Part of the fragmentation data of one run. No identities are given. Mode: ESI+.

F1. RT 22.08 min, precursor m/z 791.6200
peak_list = {183.9985: 999, 184.9915: 326, 185.9887: 189, 762.1176: 95, 732.5146: 22}

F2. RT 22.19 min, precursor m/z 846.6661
peak_list = {787.5035: 999, 788.5474: 892, 661.5889: 402, 817.0385: 111, 816.2997: 102, 807.5894: 100, 828.6851: 72, 663.4315: 36, 641.2280: 33, 829.7386: 32}

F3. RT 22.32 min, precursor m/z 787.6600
peak_list = {183.9855: 999, 769.5299: 256, 184.9534: 249, 185.9833: 103, 768.6519: 30}

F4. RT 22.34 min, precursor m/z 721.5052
peak_list = {425.3657: 999, 580.4875: 561, 703.4774: 326, 661.4604: 306, 412.4717: 223, 416.3431: 139, 183.9560: 121, 591.3825: 109, 658.1990: 105, 597.3047: 100}

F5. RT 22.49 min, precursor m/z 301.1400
peak_list = {301.1372: 999, 240.2282: 475, 283.2827: 118, 245.1556: 67, 242.0901: 60, 227.2524: 52, 145.0991: 51, 162.1044: 39, 123.0738: 35, 284.2337: 29}

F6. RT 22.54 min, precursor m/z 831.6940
peak_list = {184.0027: 999, 813.7893: 89, 772.6915: 24}

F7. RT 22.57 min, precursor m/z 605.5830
peak_list = {588.4030: 999, 570.4615: 881, 299.1784: 759, 346.2547: 702, 569.5164: 54, 345.2485: 37, 300.1595: 31, 586.5867: 26}

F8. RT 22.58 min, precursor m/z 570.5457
peak_list = {272.2422: 999, 225.1230: 530, 299.1863: 406, 254.2392: 285, 328.2789: 180, 135.0143: 100, 271.2565: 94, 496.4537: 92, 149.0380: 73, 122.9832: 57}

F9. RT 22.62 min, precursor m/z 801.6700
peak_list = {183.9687: 999, 783.5563: 221, 184.9489: 218, 782.5977: 71, 186.0361: 65}

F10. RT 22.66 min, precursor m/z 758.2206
peak_list = {184.0730: 999, 281.0508: 928, 341.0171: 670, 299.0612: 579, 149.0446: 538, 415.0364: 454, 221.0840: 422, 359.0281: 400, 355.0693: 356, 225.0426: 225}

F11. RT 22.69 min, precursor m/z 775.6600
peak_list = {183.9984: 999, 184.9973: 258, 757.5703: 183, 185.9901: 110, 756.6974: 35, 651.6187: 32}

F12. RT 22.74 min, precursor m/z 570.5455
peak_list = {272.2070: 999, 225.0976: 540, 299.1975: 389, 254.1960: 382, 552.4393: 283, 328.3089: 225, 551.5514: 198, 553.3565: 184, 496.4938: 91, 134.9830: 82}

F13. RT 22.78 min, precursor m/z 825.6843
peak_list = {184.0079: 999, 766.5376: 296, 807.6113: 244, 765.4964: 34, 795.7625: 34, 642.6287: 29, 796.6418: 22}

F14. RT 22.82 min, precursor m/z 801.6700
peak_list = {183.9808: 999, 184.9979: 206, 783.5942: 141, 782.5670: 106, 185.9409: 40}

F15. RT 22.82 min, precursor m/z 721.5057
peak_list = {184.0730: 999, 213.8630: 282, 300.2167: 268, 685.1736: 232, 568.0013: 230, 621.0889: 225, 152.1245: 220, 644.7456: 212, 715.4708: 209, 372.9663: 204}

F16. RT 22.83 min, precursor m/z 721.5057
peak_list = {661.2296: 999, 703.6357: 747, 596.6232: 438, 704.5474: 376, 702.5955: 375, 685.5869: 277, 597.5939: 258, 686.6854: 209, 694.5101: 178, 643.6163: 161}

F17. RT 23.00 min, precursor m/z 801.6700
peak_list = {183.9528: 999, 783.5832: 148, 184.9505: 116, 782.5923: 63, 759.4476: 49, 185.9645: 33}

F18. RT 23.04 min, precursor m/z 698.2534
peak_list = {221.0842: 999, 225.0427: 543, 149.0447: 471, 281.0509: 429, 295.1028: 323, 239.0948: 293, 299.0613: 256, 207.0321: 240, 147.0655: 167, 369.1215: 139}

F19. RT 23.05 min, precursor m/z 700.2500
peak_list = {221.0842: 999, 225.0427: 659, 149.0447: 584, 281.0511: 349, 223.0808: 332, 239.0950: 271, 207.0321: 248, 222.0849: 248, 147.0655: 222, 299.0616: 204}

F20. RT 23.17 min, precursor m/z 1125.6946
peak_list = {1067.5789: 999, 1107.3909: 144, 1092.3306: 88, 1108.8615: 61, 1068.3098: 49, 1075.9303: 46, 994.5229: 45, 495.0859: 45, 867.6202: 43, 1065.8375: 43}

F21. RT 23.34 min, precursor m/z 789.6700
peak_list = {184.0091: 999, 184.9984: 252, 771.5975: 216, 186.0117: 82, 770.4532: 45}

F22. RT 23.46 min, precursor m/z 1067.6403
peak_list = {955.5186: 999, 956.5200: 561, 899.4562: 189, 1011.5823: 111, 900.4591: 98, 1012.5793: 55, 843.3965: 43}

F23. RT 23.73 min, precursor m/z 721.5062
peak_list = {184.0728: 999, 509.7779: 495, 492.9401: 459, 391.3403: 427, 260.7519: 417, 287.1927: 407, 241.2882: 404, 624.8782: 382, 113.9679: 369, 611.0013: 365}

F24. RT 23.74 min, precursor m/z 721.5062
peak_list = {703.5629: 999, 661.6042: 632, 702.8088: 508, 704.4758: 483, 663.5164: 329, 685.4811: 258, 597.4990: 241, 591.3577: 189, 603.5997: 174, 622.6107: 158}

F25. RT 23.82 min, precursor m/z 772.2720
peak_list = {221.0843: 999, 225.0427: 494, 149.0448: 401, 281.0510: 371, 239.0950: 282, 299.0615: 240, 295.1029: 236, 207.0322: 195, 147.0655: 141, 355.0700: 101}

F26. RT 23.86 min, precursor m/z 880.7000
peak_list = {183.9510: 999, 184.9514: 221, 185.9740: 88, 593.4219: 35, 594.4768: 31, 821.6352: 28, 697.6421: 24}

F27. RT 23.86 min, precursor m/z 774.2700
peak_list = {221.0842: 999, 225.0428: 574, 149.0447: 549, 281.0511: 322, 184.0729: 306, 223.0808: 268, 239.0945: 259, 207.0322: 240, 222.0850: 202, 299.0620: 186}

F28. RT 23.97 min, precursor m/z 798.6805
peak_list = {780.6075: 999, 618.5624: 255, 636.5350: 64, 739.5716: 56}

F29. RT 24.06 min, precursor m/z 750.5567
peak_list = {626.6265: 999, 750.5466: 630, 715.5972: 190, 732.6172: 188, 733.6036: 165, 663.6215: 125, 690.5958: 107, 469.3906: 94, 692.6152: 77, 687.6304: 73}

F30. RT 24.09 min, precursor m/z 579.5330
peak_list = {579.5262: 999, 239.1830: 360, 267.2542: 263, 137.0176: 78, 123.0498: 64, 249.1997: 63, 151.0677: 41, 221.1575: 40, 165.0892: 38, 301.1902: 30}

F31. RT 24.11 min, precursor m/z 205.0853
peak_list = {148.9774: 999, 104.0608: 106, 105.0413: 105, 187.1620: 103, 177.1509: 84, 158.8196: 37, 163.9388: 34, 202.0808: 29, 149.9154: 22, 163.1269: 21}

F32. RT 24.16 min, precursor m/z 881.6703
peak_list = {279.1467: 999, 184.0733: 640, 166.0627: 159, 104.1068: 115, 220.0734: 77, 96.0806: 50}

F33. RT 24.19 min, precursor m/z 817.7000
peak_list = {183.9877: 999, 799.5754: 279, 184.9850: 264, 185.9776: 99}

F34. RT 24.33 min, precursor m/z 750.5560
peak_list = {626.5232: 999, 732.5635: 790, 427.2069: 616, 721.4760: 557, 715.6104: 477, 733.6580: 429, 742.0389: 419, 690.5422: 408, 663.4771: 403, 731.7228: 349}

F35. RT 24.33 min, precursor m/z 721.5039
peak_list = {321.2101: 999, 184.0734: 721, 323.2263: 330, 347.7497: 288, 165.1977: 287, 139.8303: 267, 401.1752: 256, 471.1588: 251, 253.2390: 250, 284.7771: 244}

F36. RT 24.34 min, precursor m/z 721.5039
peak_list = {661.4362: 999, 703.6813: 794, 702.7971: 417, 704.6006: 387, 591.2361: 378, 685.5609: 212, 597.5200: 202, 633.4933: 187, 686.5540: 179, 665.2890: 167}

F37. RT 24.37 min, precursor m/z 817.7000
peak_list = {184.0119: 999, 185.0174: 277, 799.6554: 270, 186.0388: 92, 799.0014: 28, 800.7225: 21}

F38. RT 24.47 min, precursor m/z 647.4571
peak_list = {647.4581: 999, 441.2919: 114, 347.1772: 41, 591.3964: 31, 442.2948: 19, 385.2292: 14, 403.2395: 11, 147.1168: 7, 189.1639: 7, 291.1141: 7}

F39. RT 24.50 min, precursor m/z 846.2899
peak_list = {221.0842: 999, 225.0428: 543, 149.0449: 408, 281.0511: 397, 184.0733: 283, 239.0949: 265, 299.0617: 260, 207.0321: 242, 295.1035: 163, 147.0655: 124}

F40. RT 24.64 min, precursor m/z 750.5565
peak_list = {626.5625: 999, 732.5782: 934, 692.3824: 465, 432.2947: 440, 715.3388: 436, 663.3063: 407, 733.4879: 356, 690.5258: 343, 669.4299: 319, 390.0927: 299}

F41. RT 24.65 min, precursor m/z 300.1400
peak_list = {283.2313: 999, 282.2721: 636, 239.2975: 166, 240.1900: 152, 254.2266: 137, 114.1527: 117, 214.9632: 111, 93.0018: 101, 245.7608: 73, 153.1115: 60}

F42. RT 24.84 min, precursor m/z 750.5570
peak_list = {750.5522: 999, 732.5037: 433, 626.5306: 266, 715.5535: 263, 733.5698: 242, 690.5765: 226, 663.3064: 173, 731.6987: 144, 665.3662: 132, 692.4607: 124}

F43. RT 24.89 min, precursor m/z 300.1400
peak_list = {282.2316: 999, 240.0984: 815, 283.1378: 525, 245.1011: 449, 123.1170: 369, 280.9325: 230, 141.1443: 223, 226.2786: 196, 199.8861: 186, 97.0593: 185}

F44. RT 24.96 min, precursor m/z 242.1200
peak_list = {224.1275: 999, 182.0896: 897, 225.1784: 411, 200.0167: 300, 169.1205: 221, 206.2218: 200, 196.1024: 186, 168.1931: 147, 198.1492: 145, 182.9151: 143}

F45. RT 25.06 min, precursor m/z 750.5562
peak_list = {750.5641: 999, 732.5677: 355, 715.5183: 317, 733.5548: 269, 626.4904: 175, 690.4982: 168, 665.3902: 135, 663.4742: 125, 731.5872: 104, 365.2833: 99}

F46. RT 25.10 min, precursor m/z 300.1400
peak_list = {283.1589: 999, 282.0589: 376, 258.0861: 250, 215.1890: 163, 183.9576: 148, 160.1255: 132, 223.1364: 127, 265.0551: 102, 256.1606: 93, 143.9603: 68}

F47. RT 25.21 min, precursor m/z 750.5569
peak_list = {433.3542: 999, 432.3512: 657, 434.3582: 232, 451.3654: 125, 264.2682: 100, 493.3775: 81, 450.3589: 70, 641.5720: 63, 626.5966: 54, 121.1014: 50}

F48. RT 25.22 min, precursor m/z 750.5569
peak_list = {433.3244: 999, 432.2981: 786, 732.5711: 341, 671.6370: 253, 434.3561: 185, 731.7584: 167, 364.3170: 159, 390.2097: 158, 733.6263: 150, 715.6284: 129}

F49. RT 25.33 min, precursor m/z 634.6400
peak_list = {265.2716: 999, 264.2684: 713, 266.2739: 304, 634.6478: 304, 283.2820: 216, 282.2787: 166, 616.6343: 116, 253.2717: 108, 252.2682: 86, 284.2846: 73}

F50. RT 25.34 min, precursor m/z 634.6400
peak_list = {616.5206: 999, 265.1877: 396, 264.2003: 294, 266.1710: 176, 604.5686: 144, 283.1968: 33, 617.3937: 28, 369.3606: 23, 282.1906: 23, 614.5406: 22}

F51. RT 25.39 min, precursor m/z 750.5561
peak_list = {750.5525: 999, 390.1928: 814, 732.5107: 490, 433.2953: 250, 733.5827: 244, 715.4749: 206, 361.2282: 201, 432.3217: 188, 364.2122: 155, 731.5516: 124}

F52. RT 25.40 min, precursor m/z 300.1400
peak_list = {283.1783: 999, 282.2219: 669, 204.0148: 279, 178.9243: 243, 258.1462: 152, 229.0847: 149, 239.2185: 123, 255.1824: 96, 244.9268: 92, 122.0194: 67}

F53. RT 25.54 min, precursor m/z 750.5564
peak_list = {453.3234: 999, 561.3852: 438, 491.3284: 347, 733.5695: 334, 432.3117: 328, 451.3810: 268, 732.5261: 234, 479.3980: 190, 575.3958: 143, 507.3929: 135}

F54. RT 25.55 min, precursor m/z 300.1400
peak_list = {282.0645: 999, 283.0651: 731, 240.0943: 505, 168.0194: 433, 243.2607: 188, 258.0056: 161, 236.2719: 149, 263.8243: 148, 207.1733: 148, 245.0894: 138}

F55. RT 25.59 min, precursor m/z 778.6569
peak_list = {237.0427: 999, 221.0476: 729, 253.0371: 562, 239.0586: 489, 654.6194: 321, 271.0475: 237, 255.0513: 174, 209.0114: 167, 227.0197: 151, 288.9434: 102}

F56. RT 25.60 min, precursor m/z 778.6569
peak_list = {743.5395: 999, 761.5316: 216, 742.8931: 107, 760.6813: 102, 731.4163: 62, 763.0127: 22}

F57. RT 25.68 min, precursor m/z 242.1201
peak_list = {224.2760: 999, 181.9225: 662, 225.1850: 375, 183.1347: 277, 200.1370: 215, 168.9531: 181, 207.2054: 99, 140.1470: 88, 98.0261: 88, 196.1993: 76}

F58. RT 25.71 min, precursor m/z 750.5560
peak_list = {453.2654: 999, 477.2881: 375, 491.3395: 366, 575.3665: 298, 561.4128: 275, 451.2668: 269, 733.5295: 170, 505.3807: 132, 465.2921: 107, 493.3998: 102}

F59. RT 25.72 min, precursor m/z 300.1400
peak_list = {283.1577: 999, 282.3540: 737, 254.7400: 555, 242.0311: 383, 240.1540: 337, 177.1953: 329, 241.2945: 321, 267.0673: 229, 200.1040: 156, 226.2291: 127}

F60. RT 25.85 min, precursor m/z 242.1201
peak_list = {224.1401: 999, 182.1115: 733, 225.0696: 348, 200.0626: 213, 183.0097: 190, 169.0567: 178, 207.1766: 134, 197.2297: 123, 206.2482: 120, 168.1461: 118}

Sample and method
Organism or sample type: Homo sapiens
Instrument: LTQ Velos ETD
Sample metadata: material: blood plasma; method: LC-MS/MS lipidomics, positive mode; clinical group: undiagnosed disease network participant (proband or relative)
Study: Undiagnosed Disease Network Study Results, Plasma lipidomics and metabolomics
Keywords: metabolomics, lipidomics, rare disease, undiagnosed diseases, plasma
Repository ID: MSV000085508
